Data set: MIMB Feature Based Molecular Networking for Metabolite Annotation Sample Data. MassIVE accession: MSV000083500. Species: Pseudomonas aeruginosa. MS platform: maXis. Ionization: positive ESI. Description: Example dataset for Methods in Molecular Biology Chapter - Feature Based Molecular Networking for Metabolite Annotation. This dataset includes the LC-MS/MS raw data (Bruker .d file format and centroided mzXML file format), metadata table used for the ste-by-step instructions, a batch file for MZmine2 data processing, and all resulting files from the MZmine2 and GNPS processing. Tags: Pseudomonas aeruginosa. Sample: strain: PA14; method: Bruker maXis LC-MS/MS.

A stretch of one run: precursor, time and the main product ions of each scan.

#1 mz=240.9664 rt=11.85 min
# ++++ (> 50 %)
104.992 / 90.977 / 175.034
# +++ (15–50 %)
157.085 / 171.098 / 161.016 / 172.981 / 106.951 / 107.968 / 158.962
# ++ (4–15 %)
64.979 / 237.107 / 174.012 / 135.004 / 167.071 / 91.972 / 201.142 / 239.094

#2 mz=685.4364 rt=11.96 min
# ++++ (> 50 %)
685.435
# ++ (4–15 %)
552.338 / 496.276 / 683.432
# + (≤ 4 %)
681.429 / 665.475 / 553.341 / 457.164 / 325.081 / 241.045 / 539.028 / 682.434 / 617.516 / 610.408 / 618.519 / 471.171 / 173.985 / 86.105

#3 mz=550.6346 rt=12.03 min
# ++++ (> 50 %)
550.635
# + (≤ 4 %)
298.353 / 161.020 / 296.332 / 299.360 / 297.339

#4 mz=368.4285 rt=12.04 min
# ++++ (> 50 %)
368.429
# +++ (15–50 %)
324.329
# ++ (4–15 %)
325.333 / 135.004
# + (≤ 4 %)
60.085 / 175.029 / 142.125 / 255.237 / 157.087 / 95.088 / 267.266 / 161.032 / 305.166 / 326.338 / 104.993 / 296.298 / 71.089 / 146.052

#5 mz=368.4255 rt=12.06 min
# ++++ (> 50 %)
368.426
# +++ (15–50 %)
324.326
# ++ (4–15 %)
325.332
# + (≤ 4 %)
135.004 / 60.084 / 97.101 / 308.149 / 83.086 / 146.982 / 161.017 / 283.266 / 326.337 / 155.097 / 124.087 / 90.979 / 307.163 / 318.260 / 85.103

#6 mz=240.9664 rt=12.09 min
# ++++ (> 50 %)
90.977 / 104.992
# +++ (15–50 %)
157.083 / 171.099 / 82.066 / 175.036
# ++ (4–15 %)
197.118 / 106.952 / 238.145 / 237.115 / 159.098 / 175.060 / 150.114 / 170.156 / 188.085 / 175.016 / 163.074 / 179.122

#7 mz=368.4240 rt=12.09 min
# ++++ (> 50 %)
368.424
# +++ (15–50 %)
324.325
# ++ (4–15 %)
325.329
# + (≤ 4 %)
135.002 / 86.099 / 95.087 / 326.332 / 237.108 / 267.260 / 60.085 / 324.160 / 310.316 / 287.152 / 103.124 / 82.944 / 254.132 / 71.084 / 190.118

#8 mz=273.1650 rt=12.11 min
# ++++ (> 50 %)
273.164
# +++ (15–50 %)
135.002
# ++ (4–15 %)
218.107 / 159.066 / 205.027 / 147.010 / 125.084 / 101.059 / 186.090 / 189.140 / 102.090 / 136.107 / 190.109 / 218.053 / 270.276 / 95.086 / 199.095 / 230.249

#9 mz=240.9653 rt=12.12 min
# ++++ (> 50 %)
104.992
# +++ (15–50 %)
157.083 / 90.977 / 171.095
# ++ (4–15 %)
175.033 / 172.980 / 107.967 / 176.064 / 77.041 / 177.013 / 158.094 / 173.077 / 162.106 / 152.141 / 151.075 / 200.074 / 128.143 / 132.986

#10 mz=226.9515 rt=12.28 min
# ++++ (> 50 %)
90.977
# +++ (15–50 %)
157.085 / 158.964
# ++ (4–15 %)
161.019 / 158.088 / 163.038 / 126.977 / 172.089 / 79.055 / 165.061 / 162.047 / 70.067 / 109.101 / 189.114 / 149.082 / 184.023 / 144.179 / 121.101

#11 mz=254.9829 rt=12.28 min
# ++++ (> 50 %)
104.993
# +++ (15–50 %)
90.977 / 171.099 / 185.117
# ++ (4–15 %)
175.035 / 199.082 / 135.119 / 157.089 / 107.085 / 253.063 / 201.142 / 173.082 / 146.163 / 239.149 / 172.981 / 200.120 / 253.193 / 177.018

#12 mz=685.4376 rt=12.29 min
# ++++ (> 50 %)
685.437
# ++ (4–15 %)
496.267 / 617.514 / 552.328
# + (≤ 4 %)
135.004 / 618.516 / 317.002 / 553.345 / 608.399 / 520.263 / 664.462 / 495.270 / 519.261 / 609.407 / 535.233 / 64.978 / 551.322 / 437.343

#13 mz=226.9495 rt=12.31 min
# ++++ (> 50 %)
90.977
# +++ (15–50 %)
157.080 / 158.965
# ++ (4–15 %)
158.086 / 148.088 / 212.235 / 153.100 / 179.060 / 149.066 / 158.193 / 80.948 / 161.016 / 99.079 / 225.138 / 82.066 / 121.102 / 190.122 / 225.090

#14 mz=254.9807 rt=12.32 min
# ++++ (> 50 %)
104.993
# +++ (15–50 %)
174.012 / 171.097 / 90.977 / 186.995
# ++ (4–15 %)
185.119 / 172.979 / 80.948 / 135.003 / 175.033 / 239.148 / 106.951 / 188.089 / 189.003 / 173.075 / 253.118 / 177.011 / 123.084

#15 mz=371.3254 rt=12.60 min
# ++++ (> 50 %)
268.263 / 368.425 / 324.324
# +++ (15–50 %)
369.430 / 269.266
# ++ (4–15 %)
325.329 / 95.086 / 326.335 / 369.386 / 211.207 / 72.092 / 109.102
# + (≤ 4 %)
255.235 / 270.273 / 99.121 / 85.103 / 269.193 / 57.072

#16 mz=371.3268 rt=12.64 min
# ++++ (> 50 %)
268.263 / 368.424 / 324.326
# +++ (15–50 %)
325.331 / 369.428
# ++ (4–15 %)
211.207 / 369.385 / 269.266 / 109.102 / 226.045 / 368.282 / 103.124 / 269.043 / 124.038 / 183.214 / 86.094 / 237.016 / 292.901

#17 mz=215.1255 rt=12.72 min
# ++++ (> 50 %)
92.905 / 133.929
# +++ (15–50 %)
135.926 / 90.904 / 94.901 / 116.970 / 72.938 / 126.968 / 128.964 / 131.931 / 70.960
# ++ (4–15 %)
98.976 / 133.973 / 132.957 / 134.959 / 75.951 / 114.947 / 113.961

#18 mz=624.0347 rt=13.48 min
# ++++ (> 50 %)
622.029
# ++ (4–15 %)
540.006 / 477.989
# + (≤ 4 %)
624.033 / 558.017 / 475.997 / 393.970 / 541.011

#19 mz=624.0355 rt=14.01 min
# ++++ (> 50 %)
622.030
# ++ (4–15 %)
540.008 / 477.991
# + (≤ 4 %)
558.019 / 475.996 / 624.031 / 393.972

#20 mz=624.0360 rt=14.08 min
# ++++ (> 50 %)
622.029
# ++ (4–15 %)
540.007 / 477.989
# + (≤ 4 %)
558.019 / 475.993 / 393.972 / 624.039

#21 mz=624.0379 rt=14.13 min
# ++++ (> 50 %)
622.029
# ++ (4–15 %)
540.007 / 477.992 / 558.017
# + (≤ 4 %)
624.035 / 455.986 / 393.973

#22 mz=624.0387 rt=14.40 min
# ++++ (> 50 %)
622.029
# ++ (4–15 %)
540.005 / 393.972
# + (≤ 4 %)
477.990 / 624.036 / 558.018 / 475.995 / 455.991 / 415.971 / 331.954

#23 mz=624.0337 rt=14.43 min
# ++++ (> 50 %)
622.029
# ++ (4–15 %)
540.007 / 477.990 / 558.016
# + (≤ 4 %)
475.996 / 393.972 / 415.973 / 455.987 / 624.038

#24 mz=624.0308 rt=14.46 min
# ++++ (> 50 %)
622.029
# ++ (4–15 %)
540.007 / 477.989
# + (≤ 4 %)
558.020 / 393.975 / 413.977 / 624.036 / 475.993

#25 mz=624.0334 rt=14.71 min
# ++++ (> 50 %)
622.029
# ++ (4–15 %)
540.009 / 477.988 / 393.970
# + (≤ 4 %)
558.017 / 475.993 / 624.036

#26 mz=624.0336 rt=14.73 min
# ++++ (> 50 %)
622.029
# ++ (4–15 %)
540.007 / 477.989 / 558.020
# + (≤ 4 %)
475.990 / 413.978 / 624.027 / 393.972

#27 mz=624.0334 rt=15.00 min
# ++++ (> 50 %)
622.030
# ++ (4–15 %)
540.008 / 477.991
# + (≤ 4 %)
455.990 / 393.972 / 558.015 / 624.034 / 331.956

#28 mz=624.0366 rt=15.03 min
# ++++ (> 50 %)
622.029
# ++ (4–15 %)
540.007 / 558.017
# + (≤ 4 %)
477.990 / 393.972 / 455.988 / 475.993 / 624.035

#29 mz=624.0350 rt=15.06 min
# ++++ (> 50 %)
622.029
# ++ (4–15 %)
540.007 / 558.019
# + (≤ 4 %)
477.991 / 624.033 / 475.993

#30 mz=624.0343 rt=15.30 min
# ++++ (> 50 %)
622.030
# ++ (4–15 %)
540.007 / 477.990
# + (≤ 4 %)
624.037 / 558.017 / 475.996 / 413.974 / 393.969 / 415.973

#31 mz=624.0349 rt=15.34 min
# ++++ (> 50 %)
622.029
# ++ (4–15 %)
540.007 / 477.992 / 393.970 / 558.017 / 624.034
# + (≤ 4 %)
475.994 / 455.990 / 415.972

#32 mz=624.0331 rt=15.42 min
# ++++ (> 50 %)
622.029
# ++ (4–15 %)
540.007 / 477.990 / 475.997
# + (≤ 4 %)
393.970 / 558.016 / 455.988 / 331.955 / 624.033

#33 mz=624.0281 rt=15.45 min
# ++++ (> 50 %)
622.029
# ++ (4–15 %)
540.008 / 477.992 / 624.037
# + (≤ 4 %)
558.018 / 393.970 / 455.991 / 475.996

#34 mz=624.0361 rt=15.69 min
# ++++ (> 50 %)
622.029
# ++ (4–15 %)
540.007 / 477.990 / 393.969
# + (≤ 4 %)
558.017 / 455.983 / 475.995 / 413.978 / 415.973 / 624.035

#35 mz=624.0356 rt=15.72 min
# ++++ (> 50 %)
622.029
# ++ (4–15 %)
540.008 / 477.992
# + (≤ 4 %)
624.037 / 393.971 / 558.016 / 415.972 / 475.997 / 541.009

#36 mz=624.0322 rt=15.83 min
# ++++ (> 50 %)
622.029
# ++ (4–15 %)
540.007 / 477.989
# + (≤ 4 %)
558.019 / 415.974 / 624.034 / 475.997 / 413.976 / 455.986 / 331.955
